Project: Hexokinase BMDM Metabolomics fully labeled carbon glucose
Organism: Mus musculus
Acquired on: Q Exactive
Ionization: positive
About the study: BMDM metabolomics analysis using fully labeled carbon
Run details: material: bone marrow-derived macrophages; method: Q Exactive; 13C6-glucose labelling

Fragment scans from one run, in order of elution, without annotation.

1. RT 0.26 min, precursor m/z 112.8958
{"peaks": [[112.8958, 100], [84.0889, 29], [55.0543, 7], [56.0405, 6]]}

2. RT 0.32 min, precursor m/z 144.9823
{"peaks": [[121.9662, 100], [144.9823, 37], [62.9293, 26], [103.9556, 3], [86.0599, 1], [135.9819, 1], [72.0446, 1], [80.9393, 1]]}

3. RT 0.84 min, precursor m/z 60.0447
{"peaks": [[60.0447, 100], [57.0463, 1]]}

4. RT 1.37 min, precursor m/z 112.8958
{"peaks": [[112.8958, 100], [84.0889, 27], [77.5018, 7]]}

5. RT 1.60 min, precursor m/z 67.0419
{"peaks": [[67.0418, 100], [60.5729, 18], [63.5903, 17]]}

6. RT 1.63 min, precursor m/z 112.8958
{"peaks": [[112.8958, 100], [84.0890, 20], [83.0856, 8], [72.0858, 7], [53.0265, 5]]}

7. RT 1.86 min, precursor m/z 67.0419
{"peaks": [[67.0417, 100], [62.4922, 16], [61.1222, 15], [54.2777, 14], [50.9270, 12]]}

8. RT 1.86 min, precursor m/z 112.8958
{"peaks": [[112.8958, 100], [84.0889, 18], [51.0796, 5]]}

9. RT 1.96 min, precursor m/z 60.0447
{"peaks": [[60.0447, 100], [60.0640, 36], [60.0811, 6]]}

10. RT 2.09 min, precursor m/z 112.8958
{"peaks": [[112.8958, 100], [84.0888, 25], [98.1067, 6], [102.0160, 6], [85.0122, 6]]}

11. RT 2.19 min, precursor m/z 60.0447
{"peaks": [[60.0447, 100], [60.0641, 34]]}

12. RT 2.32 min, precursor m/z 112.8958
{"peaks": [[112.8957, 100], [84.0889, 30], [107.3796, 8], [78.6131, 8], [55.3295, 8], [87.6875, 8], [80.8108, 8], [73.7390, 8], [89.4672, 8], [78.6879, 7], [57.2104, 6]]}

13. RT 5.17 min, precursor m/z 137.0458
{"peaks": [[137.0457, 100], [57.0752, 5], [96.8541, 4]]}

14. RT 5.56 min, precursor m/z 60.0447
{"peaks": [[53.3608, 100], [55.3633, 98]]}

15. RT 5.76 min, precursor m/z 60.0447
{"peaks": [[52.8778, 100]]}

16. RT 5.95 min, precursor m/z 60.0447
{"peaks": [[56.2635, 100], [50.0420, 97]]}

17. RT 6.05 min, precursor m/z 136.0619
{"peaks": [[136.0619, 100], [69.7311, 4], [77.7529, 4], [64.4935, 3]]}

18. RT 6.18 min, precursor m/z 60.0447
{"peaks": [[60.1861, 100], [59.8949, 96], [60.0635, 84]]}

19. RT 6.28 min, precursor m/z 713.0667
{"peaks": [[179.0407, 100], [177.0437, 93], [88.0636, 23], [181.0377, 23], [71.0371, 18], [90.0606, 7], [285.0469, 6], [73.0341, 6], [76.0870, 4], [287.0441, 2], [59.0605, 2], [105.0903, 2], [338.0517, 2], [340.0476, 2], [283.0508, 1], [124.0405, 1], [107.0872, 1]]}

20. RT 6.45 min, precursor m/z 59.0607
{"peaks": [[50.8747, 100], [54.8182, 81], [57.0152, 80]]}

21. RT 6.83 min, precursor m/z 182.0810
{"peaks": [[182.0835, 100], [154.0862, 71], [136.0754, 50], [83.0856, 21], [123.0110, 18], [100.1120, 18], [93.0698, 17], [137.0597, 15], [91.0543, 13], [164.0708, 12], [60.0810, 10], [154.0736, 10], [123.0437, 8], [116.9862, 8], [110.0712, 8], [119.0495, 7], [134.9971, 7], [98.9757, 6], [103.0390, 6]]}

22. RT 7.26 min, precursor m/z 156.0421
{"peaks": [[156.0421, 100], [130.0628, 23], [74.0964, 18], [112.0521, 8], [52.0055, 4]]}

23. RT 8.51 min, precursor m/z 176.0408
{"peaks": [[134.0188, 100], [86.9929, 35], [176.0414, 16], [158.0299, 14], [62.9819, 12], [50.0747, 5]]}

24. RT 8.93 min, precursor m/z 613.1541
{"peaks": [[191.0404, 100], [128.9535, 58], [104.9923, 33], [318.9865, 31], [120.0033, 23], [120.9663, 20], [221.0186, 15], [186.9956, 15], [104.1071, 15], [231.0329, 11], [202.9693, 8], [253.0149, 7], [213.0221, 7], [192.0439, 6], [400.9898, 6], [173.0298, 5], [222.0219, 5], [105.1104, 4], [280.0927, 4], [295.0250, 4], [121.0066, 3], [134.0188, 3]]}

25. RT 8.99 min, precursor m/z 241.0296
{"peaks": [[200.0408, 100], [90.9767, 78], [104.9925, 65], [144.9873, 32], [200.2372, 19], [62.9820, 13], [64.9774, 12], [200.2014, 8], [196.0983, 5], [235.9454, 5], [81.0793, 4]]}

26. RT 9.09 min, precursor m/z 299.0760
{"peaks": [[177.0247, 100], [150.0139, 51], [159.9982, 18], [120.0032, 18], [147.0450, 13], [176.0262, 11], [159.0141, 8], [132.0658, 7], [104.9923, 7], [62.9820, 6], [89.0597, 4], [191.0403, 4], [236.1588, 4], [105.1103, 3], [84.0331, 3], [86.0963, 3], [86.0599, 2], [145.0687, 2], [135.0029, 2], [176.0831, 2], [130.0773, 2], [198.9956, 2]]}

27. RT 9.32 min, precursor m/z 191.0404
{"peaks": [[191.0403, 100], [173.0303, 28], [120.0033, 17], [62.9819, 15], [150.0139, 14], [140.9836, 7], [134.9524, 6]]}

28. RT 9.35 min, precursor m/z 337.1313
{"peaks": [[104.9923, 100], [151.0753, 27], [151.0480, 16], [213.0756, 16], [195.0654, 14], [90.9768, 14], [293.1419, 12], [124.0368, 12], [210.1040, 11], [138.0723, 10], [147.0450, 10], [106.0264, 7], [196.0494, 7], [214.0060, 5], [169.0864, 5], [302.0959, 4], [152.0319, 4], [275.1304, 4], [257.1206, 4], [169.0582, 4], [207.0807, 4], [186.9958, 3]]}

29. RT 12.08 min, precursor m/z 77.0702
{"peaks": [[77.0701, 100], [59.0599, 98], [60.0439, 68], [72.0719, 5], [70.1991, 3], [59.8868, 3], [69.0231, 2]]}
